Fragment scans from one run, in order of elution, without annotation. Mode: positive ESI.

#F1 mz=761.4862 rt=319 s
141.1332|2 163.1089|5 179.1047|3 184.0729|12 185.0785|4 219.1737|72 308.2966|3 575.4859|5 575.5062|8 614.1930|4 620.4706|3 620.5007|16 632.3360|20 688.3907|24 744.4577|34 744.5311|8 761.4863|100

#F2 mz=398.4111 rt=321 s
59.0626|100 88.1178|14 320.2104|7 335.2244|3 340.3550|91 353.3625|73 363.3230|17 398.4065|85

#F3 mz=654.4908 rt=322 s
119.0852|10 461.4337|100 485.4322|8 601.4411|14 637.2989|10 637.4614|8

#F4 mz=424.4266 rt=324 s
59.0632|83 88.1122|3 89.0607|16 98.0977|3 133.0858|17 177.1119|7 191.1807|7 221.1367|4 239.1479|100 325.2728|4 325.2942|8 337.2355|4 355.2495|12 364.2573|19 407.3333|51 424.4223|87

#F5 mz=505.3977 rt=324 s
59.0627|41 115.0890|4 165.0904|2 445.3885|2 505.4030|100

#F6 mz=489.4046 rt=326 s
59.0617|15 99.0929|8 160.9899|2 204.9780|6 209.1205|4 277.2182|1 317.1001|17 335.1187|7 377.1338|14 429.3708|10 431.3399|6 431.3692|3 472.3467|7 489.4080|100

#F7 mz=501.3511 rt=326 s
111.0922|1 156.1363|1 187.1092|1 216.1592|1 217.1564|1 325.3031|2 326.3091|3 359.2916|3 375.9594|2 402.3095|13 414.2988|1 441.3107|2 441.3219|1 441.3463|1 483.3403|5 484.3563|1 501.3542|100

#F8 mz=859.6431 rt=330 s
413.2637|100 469.3271|12 469.3602|13

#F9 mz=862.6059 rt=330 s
184.0725|12 777.5103|4 804.5472|100 862.5936|29

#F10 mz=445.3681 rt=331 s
71.0890|2 121.1012|2 137.1307|1 139.0757|8 139.1136|2 140.1164|1 163.1457|2 165.0535|2 165.0894|3 179.0695|3 185.1176|13 186.1199|6 193.0892|2 203.1058|3 203.1174|2 207.1402|2 217.1224|4 221.1236|2 289.2883|5 298.2478|2 307.2994|7 315.2458|2 316.2517|4 417.3666|3 427.3520|3 427.3688|2 428.3734|34 445.3648|100

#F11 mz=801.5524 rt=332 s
203.1422|3 219.1736|100 728.4590|4 784.5226|24 801.5474|86

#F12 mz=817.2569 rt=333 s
179.1066|26 184.0712|16 219.1732|51 220.1763|6 233.1890|3 234.1940|3 308.1238|4 470.2155|4 470.2357|9 526.2936|9 576.2855|5 582.3530|4 632.3370|9 688.4015|6 730.5333|100 744.4583|8 754.4954|6 758.4487|8 759.5723|3 800.5236|43 802.5181|6 817.2571|40

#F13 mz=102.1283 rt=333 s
58.0672|3 60.0476|57 60.0842|35 102.1288|100

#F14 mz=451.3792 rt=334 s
59.0634|12 60.0842|2 71.0902|2 85.1034|3 99.1179|2 102.1261|3 151.0729|4 165.0912|7 177.0902|7 179.1038|4 187.1090|3 191.1077|4 229.1519|2 233.1447|2 243.1753|2 251.1595|5 265.1841|5 279.1943|4 307.2309|7 317.2430|4 321.2407|7 352.3569|24 373.2945|2 391.2318|3 391.3230|10 392.2915|4 409.3320|25 451.3737|100

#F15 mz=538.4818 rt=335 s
88.1139|30 111.0764|2 163.0792|2 165.0842|2 177.0878|4 281.0591|4 387.3340|7 409.3274|12 451.3757|12 451.3918|7 503.4699|3 538.4814|100

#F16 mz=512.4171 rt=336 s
88.1136|2 89.0606|5 133.0873|8 177.1136|6 221.1452|3 283.1757|2 309.1886|1 327.2007|38 495.3817|8 495.4132|2 512.4156|100

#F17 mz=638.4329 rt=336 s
88.1133|23 223.0497|2 453.1208|3 509.1853|9 565.2419|8 621.3044|55 638.4298|100

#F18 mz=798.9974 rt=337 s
149.0216|24 167.0340|16 184.0777|5 279.1552|17 391.2844|100

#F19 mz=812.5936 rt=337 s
184.0719|19 693.4491|4 752.5168|11 754.5335|100 812.5853|100

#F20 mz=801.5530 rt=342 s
203.1427|9 219.1737|100 728.4604|11 784.5209|42 801.5468|60

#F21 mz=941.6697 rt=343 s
184.0715|7 779.5333|5 854.5651|100 911.4668|3

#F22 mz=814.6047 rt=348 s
184.0726|15 756.5498|100 780.5495|5 781.5500|3

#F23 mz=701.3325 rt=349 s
120.0877|4 184.0720|100 532.3907|8 684.4555|15

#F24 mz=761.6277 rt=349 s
184.0727|29 703.5709|100

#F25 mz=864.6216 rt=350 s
184.0733|14 806.5677|100

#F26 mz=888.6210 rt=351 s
184.0733|10 627.5292|7 628.5335|35 830.5644|100 888.6157|22

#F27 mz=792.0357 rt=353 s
184.0724|36 185.0755|6 369.3524|9 370.3540|9 404.3908|3 405.3951|4 608.4735|5 620.4741|3 732.4583|5 778.5295|11 779.5300|8 780.5540|19 781.5540|18 782.5656|67 783.5671|100 784.5708|54 792.0319|18

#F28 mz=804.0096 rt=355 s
146.9814|5 184.0728|55 185.0770|6 413.2660|17 502.3260|3 598.4916|4 599.5002|6 619.4621|12 620.4708|33 621.4797|49 663.8940|3 743.4399|3 744.4611|34 745.4763|51 745.5554|35 746.4754|7 778.5275|7 779.5358|5 782.5694|55 783.5712|100 784.5717|49

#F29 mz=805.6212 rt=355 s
146.9817|8 184.0728|15 600.5016|17 621.4810|16 622.4866|81 745.4739|11 746.4791|100 782.5681|15 802.9778|4

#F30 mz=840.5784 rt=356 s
184.0730|14 782.5670|100

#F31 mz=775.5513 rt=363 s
184.0736|18 478.3278|6 550.3338|2 603.5455|2 647.4299|2 717.5854|59 740.5598|2 775.5494|100

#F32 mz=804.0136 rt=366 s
184.0721|50 185.0780|6 621.4880|6 745.4687|4 758.5812|3 782.5663|65 783.5657|100 784.5690|54

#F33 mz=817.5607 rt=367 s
184.0728|34 185.0768|3 645.4801|12 758.4778|4 758.5621|8 759.5695|92 769.4761|15 806.5629|100 807.5734|5 808.5797|5 809.5828|5

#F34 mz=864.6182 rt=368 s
184.0727|10 806.5656|100 864.6183|20

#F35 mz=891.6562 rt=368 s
184.0721|10 631.5630|4 806.5620|3 808.5750|16 820.5907|6 832.5807|8 833.5839|98 891.6508|100

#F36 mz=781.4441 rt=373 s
146.9807|10 184.0724|98 575.5028|5 576.5020|18 597.4852|20 598.4852|78 621.4836|12 721.4737|25 722.4766|100 745.4746|12 758.5622|92

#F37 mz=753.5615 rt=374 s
579.5377|15 580.5304|16 581.5393|100

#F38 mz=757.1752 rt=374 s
124.9987|7 184.0717|100 185.0732|12 571.4723|11 628.9346|5 733.5443|8

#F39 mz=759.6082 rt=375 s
86.0977|5 124.9998|11 184.0725|100 184.8559|4 184.9620|6 185.0747|37 496.3388|3 497.3423|4 757.1486|18

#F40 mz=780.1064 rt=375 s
184.0717|43 185.0745|5 575.5031|4 597.4842|19 721.4743|27 758.5658|78 759.5699|100 760.5719|46

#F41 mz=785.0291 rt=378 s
124.9996|4 184.0729|100 185.0759|3

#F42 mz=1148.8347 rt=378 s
184.0743|9 597.4780|3 721.4669|6 758.5648|100 759.5718|34 780.5460|84 781.5505|41 1148.8359|78

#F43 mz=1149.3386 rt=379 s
184.0722|8 721.4690|4 758.5638|100 759.5662|39 760.5660|14 780.5434|64 781.5434|59 782.5567|44 1149.3351|94

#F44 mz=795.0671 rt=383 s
184.0727|99 185.0760|9 502.3212|8 579.5342|36 621.4816|8 622.4834|7 623.4907|8 625.5197|12 648.5045|9 653.5386|7 721.4658|7 722.4734|9 745.4896|7 758.5640|84 759.5687|73 771.4931|12 778.5549|8 780.5424|74 780.5837|8 781.5483|76 782.5673|60 783.5658|43 784.5751|79 785.5854|100 786.5889|80 787.5905|51 788.5945|13 795.0585|81

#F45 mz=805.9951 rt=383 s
184.0729|75 185.0769|4 601.5221|4 622.4837|6 623.4990|18 647.5098|3 746.4760|8 747.4875|19 747.5494|4 747.5807|3 758.5646|4 759.5707|6 780.5455|11 781.5496|6 782.5697|4 784.5804|72 785.5820|100 786.5860|47

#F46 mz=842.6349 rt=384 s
184.0730|11 784.5811|100 842.6300|26

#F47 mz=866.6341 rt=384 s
184.0727|11 808.5804|100 866.6310|23

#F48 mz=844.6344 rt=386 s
184.0728|11 785.4955|5 785.5872|12 786.5879|100 844.6357|30

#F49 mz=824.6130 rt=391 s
184.0730|13 185.0765|1 765.4689|1 766.5701|11 808.5826|1 809.5894|1 818.5649|2 822.5889|1 824.6065|100

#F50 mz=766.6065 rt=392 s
184.0734|100 341.3050|7 526.3290|5 625.5171|78

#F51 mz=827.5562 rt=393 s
184.0749|12 506.3582|3 524.3049|2 524.3196|3 524.3441|2 625.5222|1 635.4933|2 676.4501|3 685.4162|6 686.2390|1 768.5643|3 769.5887|36 771.3986|3 796.5547|2 798.5786|2 808.5827|4 810.5822|2 818.5616|4 822.6139|2 823.5410|2 824.9179|1 827.5549|100

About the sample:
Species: Rattus norvegicus
Sex: Female
Time: 106 week of age
Material: plasma
Strain: high responder to training (HRT)
Treatment: untrained control
Method: RP LC-QTOF
Study: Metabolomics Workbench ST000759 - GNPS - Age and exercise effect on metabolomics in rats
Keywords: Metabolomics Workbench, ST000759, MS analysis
